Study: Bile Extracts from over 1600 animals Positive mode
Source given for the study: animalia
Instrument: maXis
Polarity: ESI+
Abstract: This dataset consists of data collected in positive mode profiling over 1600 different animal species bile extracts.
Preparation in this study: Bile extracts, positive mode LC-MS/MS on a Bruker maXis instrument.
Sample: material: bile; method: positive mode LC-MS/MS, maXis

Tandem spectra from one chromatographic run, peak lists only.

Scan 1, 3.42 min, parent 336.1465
109.0663 [14%]; 110.0730 [16%]; 126.0221 [10%]; 147.1194 [57%]; 151.1258 [24%]; 193.1228 [13%]; 199.0767 [10%]; 227.0713 [10%]; 255.0648 [100%]; 256.0654 [15%]

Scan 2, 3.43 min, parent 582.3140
102.0560 [5%]; 129.0748 [7%]; 181.1028 [12%]; 183.1509 [12%]; 197.1274 [18%]; 198.1400 [4%]; 209.0939 [9%]; 229.1553 [100%]; 230.1593 [10%]; 326.1681 [4%]

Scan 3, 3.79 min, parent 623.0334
393.9696 [22%]; 413.9738 [17%]; 415.9760 [15%]; 455.9884 [19%]; 475.9940 [23%]; 477.9883 [40%]; 540.0047 [100%]; 541.0081 [13%]; 558.0139 [34%]; 623.0335 [97%]

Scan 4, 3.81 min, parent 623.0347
331.9517 [13%]; 393.9703 [23%]; 413.9763 [16%]; 415.9713 [16%]; 455.9874 [18%]; 475.9934 [30%]; 477.9879 [44%]; 540.0059 [97%]; 558.0184 [35%]; 623.0312 [100%]

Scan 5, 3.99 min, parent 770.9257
460.2537 [16%]; 462.2642 [100%]; 463.2688 [28%]; 478.2607 [38%]; 480.2765 [52%]; 496.2694 [68%]; 497.2774 [19%]; 498.2821 [30%]; 514.2802 [55%]; 515.2859 [15%]

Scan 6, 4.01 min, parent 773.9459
337.2512 [15%]; 338.2560 [4%]; 462.2654 [100%]; 463.2692 [31%]; 464.2670 [9%]; 480.2756 [42%]; 481.2795 [13%]; 498.2866 [29%]; 499.2895 [9%]; 516.2969 [11%]

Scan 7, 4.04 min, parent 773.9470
337.2513 [15%]; 338.2551 [4%]; 462.2655 [100%]; 463.2691 [30%]; 464.2682 [9%]; 480.2758 [42%]; 481.2789 [13%]; 498.2863 [28%]; 499.2903 [9%]; 516.2978 [11%]

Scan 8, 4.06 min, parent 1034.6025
337.2514 [12%]; 462.2658 [100%]; 463.2694 [32%]; 464.2673 [9%]; 480.2764 [49%]; 481.2797 [16%]; 498.2867 [34%]; 499.2903 [11%]; 516.2968 [13%]; 1031.5947 [8%]

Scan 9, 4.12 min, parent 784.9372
337.2513 [14%]; 413.2610 [10%]; 462.2643 [89%]; 463.2700 [29%]; 480.2754 [35%]; 481.2833 [11%]; 498.2854 [20%]; 520.2701 [25%]; 538.2796 [100%]; 539.2849 [28%]

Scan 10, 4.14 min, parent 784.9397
337.2497 [17%]; 462.2667 [97%]; 463.2675 [31%]; 480.2737 [38%]; 481.2795 [11%]; 498.2869 [20%]; 502.2603 [11%]; 520.2690 [25%]; 538.2812 [100%]; 539.2828 [38%]

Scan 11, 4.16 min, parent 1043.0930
462.2665 [86%]; 463.2691 [25%]; 480.2773 [82%]; 498.2877 [91%]; 499.2913 [28%]; 516.2965 [64%]; 538.2793 [100%]; 539.2839 [31%]; 1031.5942 [67%]; 1032.6012 [39%]

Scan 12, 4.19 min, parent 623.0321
393.9682 [23%]; 413.9772 [15%]; 415.9718 [14%]; 455.9865 [21%]; 475.9945 [21%]; 477.9890 [35%]; 540.0070 [100%]; 541.0070 [11%]; 558.0160 [33%]; 623.0308 [95%]

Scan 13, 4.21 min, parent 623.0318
331.9531 [13%]; 393.9700 [24%]; 413.9775 [14%]; 415.9702 [14%]; 455.9870 [18%]; 475.9919 [23%]; 477.9880 [36%]; 540.0055 [100%]; 558.0164 [35%]; 623.0318 [96%]

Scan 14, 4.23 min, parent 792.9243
337.2549 [14%]; 462.2652 [100%]; 463.2699 [33%]; 480.2783 [40%]; 481.2888 [10%]; 498.2836 [14%]; 500.2156 [13%]; 516.3017 [11%]; 538.2811 [32%]; 539.2813 [13%]

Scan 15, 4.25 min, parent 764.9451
337.2525 [20%]; 338.2580 [7%]; 462.2644 [100%]; 463.2729 [30%]; 464.2713 [9%]; 480.2732 [34%]; 481.2823 [10%]; 498.2875 [19%]; 499.2862 [9%]; 516.2942 [6%]

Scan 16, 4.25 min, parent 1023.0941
462.2675 [84%]; 463.2751 [25%]; 480.2767 [97%]; 481.2774 [28%]; 498.2846 [100%]; 499.2867 [27%]; 516.2967 [68%]; 517.2999 [15%]; 1013.5832 [17%]; 1014.5716 [11%]

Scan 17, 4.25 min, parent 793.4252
337.2509 [26%]; 462.2660 [100%]; 463.2687 [38%]; 464.2656 [12%]; 480.2747 [33%]; 481.2740 [12%]; 498.2890 [16%]; 538.2816 [46%]; 539.2817 [14%]; 560.2598 [13%]

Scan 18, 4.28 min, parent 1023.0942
462.2678 [100%]; 463.2723 [22%]; 480.2766 [92%]; 481.2759 [26%]; 482.2785 [13%]; 498.2855 [98%]; 499.2835 [25%]; 516.3010 [60%]; 517.3096 [19%]; 1013.5919 [21%]

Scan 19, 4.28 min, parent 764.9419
337.2494 [20%]; 338.2572 [6%]; 462.2666 [100%]; 463.2681 [35%]; 464.2689 [9%]; 480.2758 [41%]; 481.2818 [12%]; 498.2878 [22%]; 499.2905 [8%]; 516.2999 [7%]

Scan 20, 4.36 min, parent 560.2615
126.0284 [4%]; 159.1287 [4%]; 285.1263 [3%]; 286.1136 [4%]; 369.1259 [4%]; 487.2436 [3%]; 506.1872 [4%]; 557.2439 [6%]; 558.2252 [6%]; 560.2596 [100%]

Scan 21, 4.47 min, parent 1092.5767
462.2664 [10%]; 538.2775 [27%]; 539.2802 [14%]; 540.2924 [9%]; 560.2632 [100%]; 561.2716 [26%]; 562.2502 [10%]; 1075.5222 [8%]; 1075.5707 [13%]; 1076.5948 [7%]

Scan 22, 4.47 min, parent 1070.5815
462.2462 [14%]; 462.2778 [11%]; 498.2933 [11%]; 500.2095 [21%]; 520.2729 [17%]; 538.2840 [100%]; 539.2729 [18%]; 542.2574 [12%]; 560.2615 [29%]; 561.2615 [15%]

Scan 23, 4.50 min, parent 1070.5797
395.2400 [12%]; 413.2638 [11%]; 414.2643 [13%]; 462.2643 [21%]; 520.2659 [22%]; 521.2802 [10%]; 538.2775 [100%]; 539.2739 [24%]; 554.2468 [22%]; 560.2621 [21%]

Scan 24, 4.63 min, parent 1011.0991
462.2662 [14%]; 464.2815 [100%]; 465.2851 [27%]; 480.2754 [11%]; 482.2914 [44%]; 483.2960 [12%]; 498.2879 [10%]; 500.3014 [17%]; 522.2857 [81%]; 523.2897 [24%]

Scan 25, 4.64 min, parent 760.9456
464.2819 [100%]; 465.2831 [33%]; 466.2864 [9%]; 482.2921 [13%]; 486.2646 [23%]; 487.2696 [7%]; 504.2741 [26%]; 505.2760 [8%]; 522.2849 [52%]; 523.2905 [18%]

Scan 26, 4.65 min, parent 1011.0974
462.2660 [13%]; 464.2806 [100%]; 465.2847 [30%]; 480.2800 [11%]; 482.2921 [43%]; 483.2939 [14%]; 498.2856 [13%]; 500.3036 [17%]; 522.2863 [79%]; 523.2885 [27%]

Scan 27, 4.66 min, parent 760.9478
462.2647 [8%]; 464.2812 [100%]; 465.2849 [31%]; 466.2767 [11%]; 482.2898 [16%]; 486.2673 [24%]; 487.2640 [7%]; 504.2733 [28%]; 522.2827 [58%]; 523.2899 [16%]

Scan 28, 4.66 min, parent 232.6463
105.0709 [10%]; 108.0134 [21%]; 119.0901 [21%]; 126.0246 [100%]; 129.0692 [8%]; 133.1011 [14%]; 143.0883 [10%]; 145.1055 [12%]; 157.1035 [9%]; 159.1160 [14%]

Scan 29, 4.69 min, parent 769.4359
464.2786 [100%]; 465.2838 [39%]; 466.2854 [8%]; 482.2855 [13%]; 486.2623 [14%]; 502.2290 [6%]; 504.2758 [22%]; 505.2741 [6%]; 522.2867 [65%]; 523.2893 [13%]

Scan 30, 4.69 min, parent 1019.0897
462.2667 [23%]; 464.2812 [94%]; 465.2855 [30%]; 480.2711 [11%]; 482.2920 [42%]; 483.2930 [12%]; 498.2847 [13%]; 500.3000 [19%]; 522.2835 [100%]; 523.2874 [26%]

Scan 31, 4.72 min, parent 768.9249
462.2665 [8%]; 464.2802 [100%]; 465.2815 [34%]; 466.2851 [14%]; 482.2935 [15%]; 486.2663 [18%]; 502.2476 [8%]; 504.2680 [26%]; 522.2829 [48%]; 523.2879 [10%]

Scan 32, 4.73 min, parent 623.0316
331.9552 [14%]; 393.9701 [24%]; 413.9793 [14%]; 415.9715 [16%]; 455.9868 [22%]; 475.9957 [22%]; 477.9898 [37%]; 540.0057 [100%]; 558.0154 [34%]; 623.0318 [84%]

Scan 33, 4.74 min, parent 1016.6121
462.2648 [42%]; 463.2670 [16%]; 464.2810 [100%]; 465.2850 [28%]; 466.2869 [11%]; 480.2776 [17%]; 482.2878 [21%]; 498.2901 [10%]; 504.2742 [11%]; 522.2852 [33%]

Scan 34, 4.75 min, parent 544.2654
126.0255 [3%]; 157.0996 [3%]; 184.0770 [6%]; 461.3238 [11%]; 462.3244 [8%]; 490.3033 [3%]; 526.2609 [4%]; 541.2501 [3%]; 542.2485 [4%]; 544.2697 [100%]

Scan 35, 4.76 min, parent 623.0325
393.9704 [23%]; 413.9765 [16%]; 415.9718 [13%]; 455.9866 [24%]; 475.9947 [21%]; 477.9886 [43%]; 540.0051 [100%]; 541.0115 [11%]; 558.0143 [34%]; 623.0316 [92%]

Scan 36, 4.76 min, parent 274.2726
106.0933 [14%]; 109.0707 [9%]; 109.1004 [17%]; 195.1391 [30%]; 196.1477 [11%]; 199.9862 [8%]; 230.2389 [8%]; 255.1660 [9%]; 256.2621 [24%]; 274.2707 [100%]

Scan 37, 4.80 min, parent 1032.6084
399.3256 [3%]; 417.3368 [6%]; 464.2807 [100%]; 465.2853 [27%]; 466.2819 [8%]; 482.2922 [21%]; 483.2937 [6%]; 500.3026 [16%]; 501.3095 [6%]

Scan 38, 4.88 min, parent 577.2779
142.9417 [25%]; 148.0073 [11%]; 379.3005 [6%]; 475.3277 [5%]; 504.2808 [5%]; 504.3187 [9%]; 526.2791 [5%]; 538.2518 [9%]; 575.2719 [4%]; 577.2794 [100%]

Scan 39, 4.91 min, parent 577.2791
142.9418 [20%]; 148.0086 [14%]; 159.1130 [8%]; 379.2965 [12%]; 504.3156 [38%]; 505.3142 [9%]; 526.2780 [11%]; 526.3134 [16%]; 538.2372 [20%]; 577.2781 [100%]

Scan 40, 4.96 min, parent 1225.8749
355.2609 [46%]; 356.2653 [13%]; 373.2713 [100%]; 374.2759 [28%]; 375.2791 [4%]; 391.2834 [9%]; 799.5707 [8%]; 800.5771 [5%]; 817.5840 [28%]; 818.5898 [15%]

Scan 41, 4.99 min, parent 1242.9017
355.2610 [22%]; 356.2661 [8%]; 373.2710 [65%]; 374.2743 [13%]; 391.2792 [9%]; 426.3197 [100%]; 427.3247 [27%]; 431.2727 [11%]; 817.5846 [40%]; 818.5881 [23%]

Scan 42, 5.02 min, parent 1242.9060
355.2614 [28%]; 373.2713 [73%]; 374.2704 [25%]; 375.2847 [9%]; 426.3196 [100%]; 427.3248 [28%]; 431.2732 [11%]; 817.5807 [29%]; 818.5808 [26%]; 839.5773 [12%]

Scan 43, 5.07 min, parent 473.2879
136.1157 [5%]; 148.0024 [6%]; 182.0461 [5%]; 183.1114 [5%]; 184.0744 [15%]; 185.0748 [8%]; 277.1494 [5%]; 355.2339 [6%]; 431.2792 [14%]; 473.2843 [100%]

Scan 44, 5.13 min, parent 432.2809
171.1211 [25%]; 184.0803 [23%]; 187.1053 [21%]; 227.1830 [27%]; 228.1871 [20%]; 255.2061 [28%]; 331.2302 [21%]; 367.3000 [31%]; 413.2960 [27%]; 432.2836 [100%]

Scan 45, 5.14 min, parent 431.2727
132.0968 [6%]; 147.1154 [10%]; 159.1048 [7%]; 159.1210 [11%]; 184.0544 [9%]; 199.1500 [7%]; 213.1600 [7%]; 255.2131 [8%]; 413.3068 [19%]; 431.2761 [100%]

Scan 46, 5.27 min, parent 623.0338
331.9523 [15%]; 393.9717 [23%]; 413.9748 [21%]; 455.9871 [23%]; 475.9973 [26%]; 477.9904 [47%]; 540.0042 [95%]; 541.0103 [14%]; 558.0196 [37%]; 623.0332 [100%]

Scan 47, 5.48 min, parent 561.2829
105.0765 [7%]; 142.9421 [100%]; 146.9892 [7%]; 148.0059 [11%]; 184.0762 [21%]; 365.3198 [10%]; 505.2346 [8%]; 506.3045 [8%]; 528.3032 [8%]; 561.2798 [45%]

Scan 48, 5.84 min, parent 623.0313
331.9551 [13%]; 393.9692 [28%]; 413.9727 [17%]; 415.9685 [15%]; 455.9842 [20%]; 475.9917 [27%]; 477.9870 [44%]; 540.0046 [100%]; 558.0145 [36%]; 623.0343 [99%]

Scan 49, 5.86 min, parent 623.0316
331.9519 [15%]; 393.9698 [22%]; 415.9714 [15%]; 455.9820 [17%]; 475.9948 [20%]; 477.9898 [39%]; 540.0071 [100%]; 541.0068 [12%]; 558.0131 [32%]; 623.0317 [89%]

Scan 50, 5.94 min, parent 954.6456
104.1103 [27%]; 184.0709 [9%]; 459.1677 [4%]; 459.2464 [49%]; 460.2536 [8%]; 496.3320 [7%]; 518.2021 [4%]; 518.3200 [100%]; 519.3236 [31%]; 544.3325 [4%]

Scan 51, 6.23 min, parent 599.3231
104.1087 [8%]; 155.0138 [15%]; 173.0228 [11%]; 184.0735 [32%]; 247.2440 [8%]; 265.2483 [9%]; 339.2269 [12%]; 339.2870 [100%]; 340.2841 [34%]; 341.2865 [7%]

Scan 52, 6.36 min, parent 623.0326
393.9697 [27%]; 413.9764 [16%]; 415.9680 [14%]; 455.9910 [14%]; 475.9948 [29%]; 477.9923 [48%]; 540.0052 [100%]; 541.0053 [16%]; 558.0148 [37%]; 623.0300 [98%]

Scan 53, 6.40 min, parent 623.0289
393.9686 [23%]; 413.9742 [15%]; 415.9717 [15%]; 455.9856 [19%]; 475.9916 [23%]; 477.9864 [35%]; 540.0071 [100%]; 541.0071 [12%]; 558.0125 [32%]; 623.0338 [88%]

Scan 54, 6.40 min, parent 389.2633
147.1126 [15%]; 149.0441 [8%]; 167.0604 [10%]; 223.0625 [30%]; 225.0423 [100%]; 226.0474 [8%]; 227.0224 [24%]; 227.0560 [9%]; 299.0606 [29%]; 300.0577 [15%]

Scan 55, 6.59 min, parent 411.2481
133.0931 [4%]; 137.1391 [4%]; 143.0883 [6%]; 184.0707 [5%]; 220.1767 [5%]; 273.1422 [4%]; 323.2773 [4%]; 393.2324 [5%]; 409.3439 [4%]; 411.2473 [100%]

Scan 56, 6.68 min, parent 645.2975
184.0781 [6%]; 286.9095 [5%]; 286.9886 [67%]; 287.9921 [7%]; 304.9974 [3%]; 465.2344 [100%]; 466.1848 [4%]; 466.2356 [31%]; 515.2903 [4%]; 645.2983 [17%]

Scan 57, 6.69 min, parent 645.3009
184.0777 [17%]; 286.9916 [92%]; 305.0025 [10%]; 367.3168 [9%]; 377.2331 [11%]; 465.1324 [8%]; 465.2329 [100%]; 466.2471 [24%]; 469.3602 [11%]; 645.2968 [21%]

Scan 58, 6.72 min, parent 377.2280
150.1172 [3%]; 375.3713 [94%]; 377.2274 [100%]

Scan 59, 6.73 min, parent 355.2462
111.0465 [8%]; 137.0623 [100%]; 138.0665 [10%]; 149.0955 [5%]; 175.1126 [11%]; 203.1847 [6%]; 231.1734 [15%]; 249.1843 [10%]; 277.1734 [10%]; 278.1805 [4%]

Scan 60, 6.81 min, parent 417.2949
123.0413 [6%]; 133.1033 [5%]; 136.0795 [12%]; 145.1023 [6%]; 147.0515 [5%]; 165.0555 [8%]; 211.1467 [5%]; 401.2664 [6%]; 415.2678 [5%]; 417.2923 [100%]

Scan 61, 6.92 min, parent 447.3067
136.0789 [36%]; 137.0744 [6%]; 147.0456 [5%]; 165.0560 [25%]; 182.0848 [22%]; 345.2029 [16%]; 346.1740 [6%]; 346.2111 [15%]; 445.3112 [7%]; 447.3072 [100%]

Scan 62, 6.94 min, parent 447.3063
123.0480 [10%]; 136.0795 [100%]; 137.0827 [9%]; 147.0471 [11%]; 165.0569 [40%]; 166.0585 [9%]; 182.0822 [27%]; 184.0775 [14%]; 346.2115 [9%]; 447.3129 [71%]

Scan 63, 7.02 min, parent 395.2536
124.0831 [5%]; 125.0065 [5%]; 132.0920 [4%]; 166.0989 [4%]; 184.0740 [23%]; 236.2313 [6%]; 237.2389 [8%]; 264.2735 [7%]; 303.2708 [4%]; 395.2516 [100%]

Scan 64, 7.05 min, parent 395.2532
105.0711 [4%]; 119.0895 [3%]; 129.0723 [3%]; 131.0911 [5%]; 161.0954 [4%]; 171.1038 [3%]; 184.0777 [11%]; 236.2343 [7%]; 264.2631 [4%]; 395.2530 [100%]

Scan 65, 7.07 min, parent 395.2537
117.0765 [3%]; 131.0861 [5%]; 146.1000 [5%]; 159.1189 [4%]; 175.1307 [3%]; 184.0748 [10%]; 185.0952 [3%]; 185.1278 [6%]; 285.1476 [4%]; 395.2545 [100%]

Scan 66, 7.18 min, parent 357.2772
117.0732 [100%]; 119.0886 [38%]; 131.0880 [86%]; 143.0872 [63%]; 145.1034 [81%]; 159.1185 [83%]; 173.1330 [42%]; 185.1345 [41%]; 187.1489 [42%]; 357.2777 [36%]

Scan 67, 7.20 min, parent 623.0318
289.9421 [11%]; 393.9698 [28%]; 413.9780 [13%]; 415.9691 [13%]; 455.9830 [19%]; 475.9879 [21%]; 477.9874 [34%]; 540.0063 [100%]; 558.0115 [27%]; 623.0320 [80%]

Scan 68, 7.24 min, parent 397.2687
133.0891 [4%]; 137.0635 [8%]; 173.1342 [5%]; 184.0307 [4%]; 184.0750 [8%]; 249.1673 [4%]; 305.2162 [4%]; 395.2249 [4%]; 395.3220 [3%]; 397.2713 [100%]

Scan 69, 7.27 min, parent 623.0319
331.9587 [11%]; 393.9685 [24%]; 413.9752 [12%]; 415.9703 [15%]; 455.9865 [22%]; 475.9927 [21%]; 477.9893 [45%]; 540.0040 [90%]; 558.0148 [27%]; 623.0299 [100%]

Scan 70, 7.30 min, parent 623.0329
393.9674 [25%]; 413.9748 [20%]; 415.9716 [16%]; 455.9915 [22%]; 475.9937 [25%]; 477.9902 [40%]; 540.0071 [91%]; 541.0042 [12%]; 558.0170 [36%]; 623.0350 [100%]

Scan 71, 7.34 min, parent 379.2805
97.1002 [5%]; 125.0025 [13%]; 163.0839 [6%]; 184.0748 [48%]; 195.0764 [6%]; 208.1989 [5%]; 236.2352 [7%]; 377.1924 [5%]; 379.2831 [100%]

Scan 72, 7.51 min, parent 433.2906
120.0827 [4%]; 184.0733 [10%]; 226.9519 [5%]; 370.2318 [4%]; 401.2316 [11%]; 401.2642 [35%]; 402.2643 [11%]; 403.2750 [8%]; 431.2583 [4%]; 433.2896 [100%]

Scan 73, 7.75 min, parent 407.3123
117.0749 [7%]; 135.0009 [7%]; 135.0280 [8%]; 149.0255 [7%]; 167.0862 [6%]; 184.0330 [6%]; 184.0728 [100%]; 264.2702 [38%]; 360.3179 [7%]; 407.3141 [27%]

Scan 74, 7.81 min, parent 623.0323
289.9395 [12%]; 331.9562 [15%]; 393.9635 [22%]; 415.9714 [17%]; 455.9821 [24%]; 475.9930 [18%]; 477.9902 [39%]; 540.0074 [99%]; 558.0183 [27%]; 623.0305 [100%]

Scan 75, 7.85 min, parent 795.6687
184.0746 [20%]; 409.3258 [100%]; 410.3312 [31%]; 411.3336 [5%]; 412.3267 [3%]

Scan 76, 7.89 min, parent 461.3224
371.2169 [2%]; 375.2865 [4%]; 397.2484 [4%]; 397.2695 [5%]; 399.2900 [3%]; 429.2956 [36%]; 430.3010 [7%]; 431.2645 [2%]; 431.3069 [5%]; 461.3219 [100%]

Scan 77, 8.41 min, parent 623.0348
331.9543 [19%]; 393.9701 [26%]; 413.9779 [22%]; 415.9721 [17%]; 455.9827 [21%]; 475.9943 [33%]; 477.9844 [44%]; 540.0050 [100%]; 558.0065 [27%]; 623.0292 [92%]

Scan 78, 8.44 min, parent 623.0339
331.9549 [13%]; 393.9731 [30%]; 413.9726 [13%]; 455.9768 [16%]; 476.0009 [23%]; 477.9842 [24%]; 540.0062 [100%]; 541.0113 [12%]; 558.0114 [34%]; 623.0295 [86%]

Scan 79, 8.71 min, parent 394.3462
98.9928 [2%]; 107.0941 [2%]; 134.0506 [2%]; 134.0993 [23%]; 135.1055 [2%]; 184.0768 [8%]; 323.2398 [2%]; 323.2684 [2%]; 324.2662 [3%]; 394.3431 [100%]

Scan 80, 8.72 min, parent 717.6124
125.0006 [9%]; 147.1147 [13%]; 184.0749 [100%]; 200.9548 [10%]; 216.9333 [9%]; 226.9541 [18%]; 369.3490 [29%]; 715.4523 [9%]; 715.4921 [8%]; 717.6161 [7%]

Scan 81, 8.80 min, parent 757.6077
146.9852 [7%]; 184.0751 [100%]; 185.0818 [7%]; 186.8959 [4%]; 200.9487 [6%]; 216.9260 [8%]; 226.9546 [14%]; 371.2561 [13%]; 739.5900 [4%]; 757.6118 [15%]

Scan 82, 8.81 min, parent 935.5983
158.9666 [5%]; 184.0753 [100%]; 185.0767 [7%]; 226.9532 [17%]; 310.9266 [5%]; 485.3163 [7%]; 485.3643 [17%]; 486.3589 [9%]; 741.5931 [5%]; 742.5806 [5%]

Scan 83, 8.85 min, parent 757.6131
184.0753 [100%]; 216.9246 [11%]; 226.9512 [12%]; 352.7838 [5%]; 352.8954 [8%]; 371.2610 [15%]; 372.2668 [6%]; 739.6021 [6%]; 755.5907 [7%]; 757.6080 [9%]

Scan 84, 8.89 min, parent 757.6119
158.9651 [6%]; 184.0755 [100%]; 185.0680 [8%]; 216.9161 [9%]; 218.9157 [7%]; 226.9583 [18%]; 352.8905 [8%]; 371.2543 [12%]; 739.5978 [6%]; 757.6047 [16%]

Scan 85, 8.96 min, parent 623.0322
216.9252 [20%]; 331.9558 [20%]; 340.3573 [26%]; 455.9840 [26%]; 476.0012 [20%]; 477.9879 [50%]; 540.0077 [98%]; 557.9807 [24%]; 558.0218 [30%]; 623.0366 [100%]

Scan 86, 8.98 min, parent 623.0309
226.9533 [21%]; 289.9536 [27%]; 331.9525 [25%]; 340.3551 [22%]; 393.9742 [30%]; 413.9764 [26%]; 477.9928 [64%]; 540.0067 [100%]; 558.0128 [39%]; 623.0350 [88%]

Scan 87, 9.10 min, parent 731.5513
184.0752 [42%]; 200.9549 [9%]; 216.9271 [15%]; 218.9165 [10%]; 226.9542 [51%]; 320.8484 [9%]; 363.2152 [100%]; 364.1941 [16%]; 364.2203 [14%]; 731.5566 [38%]

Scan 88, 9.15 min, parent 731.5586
158.9674 [7%]; 184.0776 [9%]; 200.9547 [6%]; 226.9479 [10%]; 252.8731 [4%]; 363.2113 [100%]; 364.2168 [14%]; 731.5583 [31%]

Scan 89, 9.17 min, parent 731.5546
184.0751 [4%]; 226.9458 [6%]; 363.2127 [100%]; 364.2136 [23%]; 731.5615 [43%]

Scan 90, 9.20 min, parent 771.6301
200.9554 [6%]; 226.9519 [24%]; 362.9155 [7%]; 371.1889 [6%]; 371.2548 [100%]; 372.2256 [9%]; 372.2608 [27%]; 403.2812 [21%]; 430.9095 [6%]; 771.6304 [84%]

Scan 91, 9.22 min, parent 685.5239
135.0071 [6%]; 174.9621 [6%]; 201.1749 [7%]; 226.9463 [6%]; 317.1696 [100%]; 318.1729 [18%]; 319.1984 [7%]; 682.4981 [7%]; 683.4643 [6%]; 685.5291 [24%]

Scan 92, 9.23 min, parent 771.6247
158.9563 [7%]; 158.9733 [9%]; 200.9559 [7%]; 226.9509 [43%]; 362.9214 [11%]; 371.2521 [100%]; 372.2539 [12%]; 403.2828 [18%]; 769.5848 [8%]; 771.6287 [91%]

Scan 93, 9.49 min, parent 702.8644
158.9644 [47%]; 162.0547 [4%]; 200.9559 [13%]; 216.9268 [5%]; 226.9509 [100%]; 294.9268 [5%]; 294.9489 [5%]; 362.9114 [8%]; 378.1943 [5%]; 430.8799 [5%]

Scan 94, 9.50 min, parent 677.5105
135.0068 [37%]; 158.9591 [8%]; 184.0803 [22%]; 200.9188 [18%]; 200.9520 [100%]; 226.9548 [18%]; 270.9777 [14%]; 336.9236 [22%]; 379.2450 [8%]; 677.5099 [60%]

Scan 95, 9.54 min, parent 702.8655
158.9632 [27%]; 226.9538 [100%]; 227.9523 [10%]; 236.9578 [5%]; 294.9329 [7%]; 362.9154 [6%]; 645.2564 [6%]; 645.3581 [20%]; 646.3621 [9%]; 647.3743 [6%]

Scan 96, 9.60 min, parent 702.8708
158.9353 [5%]; 158.9689 [24%]; 200.9506 [4%]; 226.9514 [100%]; 227.9662 [5%]; 258.9501 [3%]; 294.9274 [12%]; 349.2808 [3%]; 362.9288 [8%]; 645.3410 [4%]

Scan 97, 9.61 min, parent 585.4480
158.9744 [5%]; 175.0472 [4%]; 176.0681 [7%]; 190.9300 [5%]; 226.9531 [8%]; 243.9438 [6%]; 333.1693 [10%]; 529.3793 [7%]; 548.5956 [4%]; 585.4525 [100%]

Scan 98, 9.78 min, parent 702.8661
158.9645 [27%]; 163.0377 [3%]; 226.9512 [100%]; 227.9551 [5%]; 228.9565 [4%]; 294.9390 [13%]; 360.9740 [4%]; 362.9276 [9%]; 430.9087 [5%]; 567.3888 [4%]

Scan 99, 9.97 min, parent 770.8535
158.9609 [17%]; 226.8771 [7%]; 226.9510 [100%]; 227.9521 [9%]; 362.9211 [17%]; 371.2506 [18%]; 395.2536 [8%]; 407.2360 [7%]; 430.8929 [8%]; 701.5686 [8%]

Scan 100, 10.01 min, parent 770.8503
158.9644 [16%]; 226.8917 [6%]; 226.9515 [100%]; 227.9575 [5%]; 362.9183 [9%]; 371.2551 [18%]; 372.2586 [9%]; 403.2586 [4%]; 430.9019 [9%]; 739.5971 [4%]
